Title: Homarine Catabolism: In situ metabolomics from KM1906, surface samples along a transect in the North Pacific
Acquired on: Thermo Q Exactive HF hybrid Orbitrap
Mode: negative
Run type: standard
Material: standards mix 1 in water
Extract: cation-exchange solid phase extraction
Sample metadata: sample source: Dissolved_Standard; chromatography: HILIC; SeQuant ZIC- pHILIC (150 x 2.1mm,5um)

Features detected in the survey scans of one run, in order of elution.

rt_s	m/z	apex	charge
99	134.035	5.1e4	-
100	109.040	2.6e5	-
100	132.056	1.5e5	-
100	134.972	5.0e4	-
101	227.058	9.2e4	-
101	234.933	7.5e4	-
101	166.957	6.6e4	-
102	194.940	1.9e5	-
102	171.139	1.4e5	-
102	122.071	8.2e4	-
102	135.044	5.4e4	-
103	61.018	3.0e5	-
103	238.128	6.0e4	-
103	150.001	4.6e4	-
104	281.249	1.3e5	-
104	174.954	1.0e5	-
104	61.027	6.9e4	-
104	215.083	6.4e4	-
104	336.900	6.1e4	-
106	258.921	1.0e5	-
106	168.050	6.7e4	-
107	92.024	2.9e5	-
107	91.029	2.6e5	-
107	82.040	2.3e5	-
107	95.024	1.3e5	-
107	124.051	8.6e4	-
108	146.024	6.5e4	-
109	227.202	9.5e4	-
109	283.630	8.4e4	-
109	123.983	5.8e4	-
111	227.098	1.1e5	-
111	459.328	6.6e4	-
111	77.968	6.1e4	-
111	212.241	1.6e5	-
111	585.094	1.1e5	-
111	148.025	5.5e4	-
112	366.030	9.6e4	-
112	532.996	8.9e4	-
112	61.970	6.9e4	-
113	344.049	1.9e5	-
113	343.027	1.0e5	-
113	63.961	7.9e4	-
113	96.008	6.2e4	-
113	112.999	6.0e4	-
114	239.140	1.1e5	-
114	138.019	9.0e4	-
114	111.019	8.8e4	-
114	408.998	6.2e4	-
114	215.083	6.0e4	-
115	380.978	1.0e5	-
116	283.630	8.0e4	-
116	86.024	7.8e4	-
116	169.098	7.4e4	-
117	212.133	1.6e5	-
118	112.984	1.1e5	-
121	242.176	9.7e4	-
121	61.027	6.4e4	-
122	146.965	1.6e5	-
123	195.906	6.3e4	-
124	227.202	7.4e4	-
124	313.931	5.2e4	-
125	109.040	2.4e5	-
125	107.035	2.2e5	-
125	123.055	8.6e4	-
125	144.975	7.8e4	-
125	150.067	6.9e4	-
126	83.024	2.7e5	-
126	78.966	6.6e4	-
127	212.131	1.3e5	-
128	336.899	7.8e4	-
129	167.057	1.0e5	-
130	154.087	1.5e5	-
130	473.283	1.4e5	-
131	61.001	2.6e5	-
131	227.093	1.4e5	-
131	206.163	7.5e4	-
132	212.241	2.0e5	-
132	149.000	8.0e4	-
133	138.019	1.1e5	-
134	160.007	7.7e4	-
134	258.921	6.8e4	-
134	114.934	6.2e4	-
135	71.013	9.2e4	-
135	63.961	7.5e4	-
136	122.071	2.3e5	-
136	102.055	1.2e5	-
136	170.996	5.3e4	-
137	135.970	1.1e5	-
137	92.024	8.8e4	-
137	82.040	7.3e4	-
138	173.957	1.7e5	-
138	155.946	7.1e4	-
138	156.954	6.2e4	-
139	188.939	2.0e5	-
139	300.905	7.1e4	-
139	109.941	7.1e4	-
139	61.027	6.8e4	-
139	459.328	4.8e4	-
140	107.035	2.3e5	-
140	232.925	2.0e5	-
140	91.029	1.6e5	-
140	132.056	1.5e5	-
140	202.072	1.4e5	-
140	234.932	1.3e5	-
140	145.051	1.1e5	-
140	61.036	1.0e5	-
140	166.957	9.5e4	-
140	168.050	8.1e4	-
140	151.040	7.7e4	-
140	61.037	7.3e4	-
140	129.055	5.3e4	-
141	296.083	1.2e5	-
141	174.954	1.2e5	-
141	146.024	4.5e4	-
142	228.932	1.4e5	-
142	123.055	8.6e4	-
142	134.972	7.2e4	-
143	194.940	2.3e5	-
143	206.046	1.0e5	-
143	169.098	8.0e4	-
143	77.968	6.7e4	-
144	313.931	7.2e4	-
144	144.975	6.8e4	-
144	143.071	5.0e4	-
144	124.057	4.5e4	-
145	310.903	1.0e5	-
147	162.959	1.7e5	-
147	195.906	6.4e4	-
148	227.093	9.4e4	-
151	99.008	1.9e5	-
152	96.984	9.8e4	-
152	145.051	9.5e4	-
152	114.935	6.4e4	-
152	120.056	6.1e4	-
154	459.328	5.9e4	-
155	239.140	9.4e4	-
155	249.970	7.9e4	-
156	100.985	2.7e5	-
156	80.011	1.5e5	-
156	337.907	9.8e4	-
156	111.019	6.7e4	-
158	227.058	1.0e5	-
159	88.039	1.3e5	-
160	227.202	8.2e4	-
161	127.050	6.6e4	-
161	114.934	5.9e4	-
161	114.935	5.7e4	-
161	419.020	5.3e4	-
162	156.996	6.8e4	-
162	126.032	5.8e4	-
164	303.058	1.5e5	-
164	132.056	1.5e5	-
164	167.057	6.3e4	-
164	397.038	6.3e4	-
165	325.066	1.5e5	-
165	283.630	8.1e4	-
166	93.018	9.3e4	-
167	379.028	1.7e5	-
167	279.057	1.0e5	-
167	452.171	8.0e4	-
167	82.040	1.3e5	-
167	215.082	8.2e4	-
167	121.051	6.6e4	-
169	305.083	1.4e5	-
170	277.060	2.7e5	-
170	127.039	7.3e4	-
171	242.086	2.0e5	-
171	114.934	6.0e4	-
172	123.056	7.1e4	-
172	62.970	6.7e4	-
174	101.023	1.4e5	-
174	124.990	8.0e4	-
174	129.055	7.1e4	-
175	227.086	1.2e5	-
175	206.163	9.3e4	-
175	157.011	8.7e4	-
175	150.027	7.6e4	-
175	109.941	7.0e4	-
176	285.073	1.9e5	-
176	212.132	1.9e5	-
177	212.241	2.2e5	-
177	126.032	8.0e4	-
177	124.064	6.1e4	-
178	61.115	2.0e5	-
178	98.024	9.0e4	-
178	228.932	7.8e4	-
179	132.056	2.9e5	-
179	86.024	1.2e5	-
179	61.970	1.2e5	-
179	95.024	1.1e5	-
179	167.057	9.7e4	-
179	135.970	9.3e4	-
179	117.018	7.9e4	-
179	215.082	7.6e4	-
179	127.050	6.7e4	-
180	215.082	7.2e4	-
183	156.030	1.1e5	-
183	63.961	7.8e4	-
183	170.996	4.9e4	-
184	386.157	1.4e5	-
